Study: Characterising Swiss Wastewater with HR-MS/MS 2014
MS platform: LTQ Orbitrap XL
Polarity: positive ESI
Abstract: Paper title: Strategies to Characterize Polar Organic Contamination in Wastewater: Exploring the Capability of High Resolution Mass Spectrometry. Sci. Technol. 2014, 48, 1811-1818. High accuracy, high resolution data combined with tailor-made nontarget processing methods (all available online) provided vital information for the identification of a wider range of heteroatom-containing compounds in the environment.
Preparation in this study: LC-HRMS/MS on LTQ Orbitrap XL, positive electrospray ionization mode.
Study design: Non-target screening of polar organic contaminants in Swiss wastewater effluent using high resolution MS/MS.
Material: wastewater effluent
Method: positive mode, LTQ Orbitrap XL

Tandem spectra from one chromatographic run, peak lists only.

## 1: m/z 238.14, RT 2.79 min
over 33% | 181.98	149.95	166.01	195.02
8 to 33% | 222.04	148.89	221.01	87.90	71.85	171.06	206.94	88.98	123.03
up to 8% | 194.31

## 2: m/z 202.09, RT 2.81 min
over 33% | 145.93	184.01
8 to 33% | 184.90	174.10	124.14	131.90
up to 8% | 170.02	102.04	165.99	154.31	159.09	160.11	100.01	96.10

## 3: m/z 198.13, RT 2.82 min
over 33% | 139.97	181.07	179.90
8 to 33% | 169.98	113.94	165.87	127.94	57.99	161.55
up to 8% | 153.00	123.99	126.92	123.08	99.98

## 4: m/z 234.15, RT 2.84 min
over 33% | 216.95	192.90	215.96	176.12	147.91	188.08	206.03	160.07	145.98
8 to 33% | 174.98	188.97	178.04	202.00	199.86

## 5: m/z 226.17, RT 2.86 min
over 33% | 208.03
8 to 33% | 169.98	183.96
up to 8% | 208.99	141.98	156.03	183.05	99.00	198.14	71.00	126.08	127.00	155.04

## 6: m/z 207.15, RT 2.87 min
over 33% | 189.95	150.89	132.93	188.90	165.07
8 to 33% | 71.84	88.86	162.74	144.98	175.00	161.95	164.04
up to 8% | 160.79	176.28

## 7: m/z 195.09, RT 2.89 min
over 33% | 137.90	178.03
8 to 33% | 177.00	167.04	88.87	136.04
up to 8% | 133.06	166.01	127.05	109.98	162.98	150.08	148.97	165.14

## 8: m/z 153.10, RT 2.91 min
over 33% | 83.86	135.94
8 to 33% | 135.01
up to 8% | 108.03	79.13	123.96	121.92	70.00	124.83	120.92	109.92

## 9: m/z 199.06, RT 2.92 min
over 33% | 71.85	181.01	140.03	166.97	182.03
8 to 33% | 134.98	127.92	141.02	170.89	113.95	138.98
up to 8% | 125.97	74.04	184.20

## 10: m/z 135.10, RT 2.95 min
over 33% | 88.87	72.88	116.97
up to 8% | 118.05	70.69	89.86

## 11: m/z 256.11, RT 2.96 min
over 33% | 237.99	223.92	239.02
8 to 33% | 209.95
up to 8% | 161.79	188.05	155.93	212.91	186.11	212.01	141.05	227.97	129.06	200.04

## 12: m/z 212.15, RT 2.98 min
over 33% | 195.03	169.94
8 to 33% | 193.98	179.92
up to 8% | 168.99	163.06	105.93	184.10	125.94	142.12	133.92	167.05	165.94	167.87

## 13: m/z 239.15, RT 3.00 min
over 33% | 181.98	132.91	195.03
8 to 33% | 88.91	221.07	176.99	165.97	221.98
up to 8% | 207.00	151.08	71.92	171.07	140.99	153.02

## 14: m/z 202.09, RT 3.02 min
over 33% | 145.83	183.97	184.93
8 to 33% | 123.94	170.02	173.97	132.06
up to 8% | 102.02	166.09	187.08	193.54	155.98	95.97	68.84

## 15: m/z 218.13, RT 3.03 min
over 33% | 200.92	199.92
8 to 33% | 175.86	186.01	182.95	172.99
up to 8% | 190.22	173.94	146.88	174.59	87.88	167.97	175.14	114.05

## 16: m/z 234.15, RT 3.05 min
over 33% | 216.90	216.01	206.04	147.98	175.96
8 to 33% | 175.02	160.06	188.12	145.92	147.12	193.06	119.01	188.91	149.05

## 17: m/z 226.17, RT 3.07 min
over 33% | 208.98	170.00	183.94
8 to 33% | 141.06	208.09	156.02	126.06	141.91
up to 8% | 183.06	164.85	70.85	85.97	98.96	195.18

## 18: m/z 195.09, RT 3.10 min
over 33% | 137.87	124.99	176.95
8 to 33% | 177.95	70.94	132.95	167.00	127.00
up to 8% | 88.99	150.97	163.02	136.06	186.34	153.04

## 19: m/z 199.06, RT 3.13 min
over 33% | 71.85	180.96	140.08	166.87	140.97
8 to 33% | 181.97	128.08	135.00	152.90	171.24
up to 8% | 169.89	162.13	113.98	153.95

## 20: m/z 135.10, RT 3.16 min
over 33% | 88.90	72.98	116.89

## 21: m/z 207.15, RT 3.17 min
over 33% | 189.86	189.00	150.93	71.90	132.97	164.90	88.98
8 to 33% | 145.07	137.01	174.99	162.00	179.10	131.09
up to 8% | 82.99

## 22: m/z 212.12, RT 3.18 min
over 33% | 195.96	101.83	157.92	196.89	122.93
8 to 33% | 170.98	181.99	186.07	134.95	156.07	172.01
up to 8% | 121.90	167.94	134.04

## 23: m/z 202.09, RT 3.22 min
over 33% | 145.90
8 to 33% | 184.87	184.05	124.06	169.92	174.08	131.91
up to 8% | 101.85	166.01	72.05	171.05	155.98	157.10	193.28

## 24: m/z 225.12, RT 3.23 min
over 33% | 139.87	125.96	207.01	208.03
8 to 33% | 210.09	149.03
up to 8% | 97.88	135.93	139.09	165.16	153.98	182.96	179.05	196.98

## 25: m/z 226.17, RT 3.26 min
over 33% | 169.96	208.06	184.04	209.03
8 to 33% | 156.01	183.06	141.91	71.03
up to 8% | 165.08	180.95	154.07	141.01	140.01	98.83

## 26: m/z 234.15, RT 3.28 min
over 33% | 216.02	216.86
8 to 33% | 147.91	175.01	159.98	206.08	188.01	145.99	173.99
up to 8% | 176.08	201.96	191.04	183.95	120.05

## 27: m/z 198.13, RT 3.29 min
over 33% | 139.99	179.95	166.05
8 to 33% | 181.04	113.97	170.00	163.00	128.09	123.90	85.96
up to 8% | 126.98	151.98	156.01	85.00

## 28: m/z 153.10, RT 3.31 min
over 33% | 83.86
8 to 33% | 136.03	134.95	120.89
up to 8% | 69.98	110.04	124.96	111.08	108.00	123.88

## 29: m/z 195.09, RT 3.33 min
over 33% | 138.07	163.07
8 to 33% | 110.07	164.07	75.19
up to 8% | 111.75	122.46	98.01	66.42	135.20	62.38	53.07	135.07	60.94

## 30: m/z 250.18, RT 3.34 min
over 33% | 160.95	162.99
8 to 33% | 233.04	87.92	231.99
up to 8% | 218.03	143.04	104.86	163.96	100.09	85.89	118.92	188.02	149.05
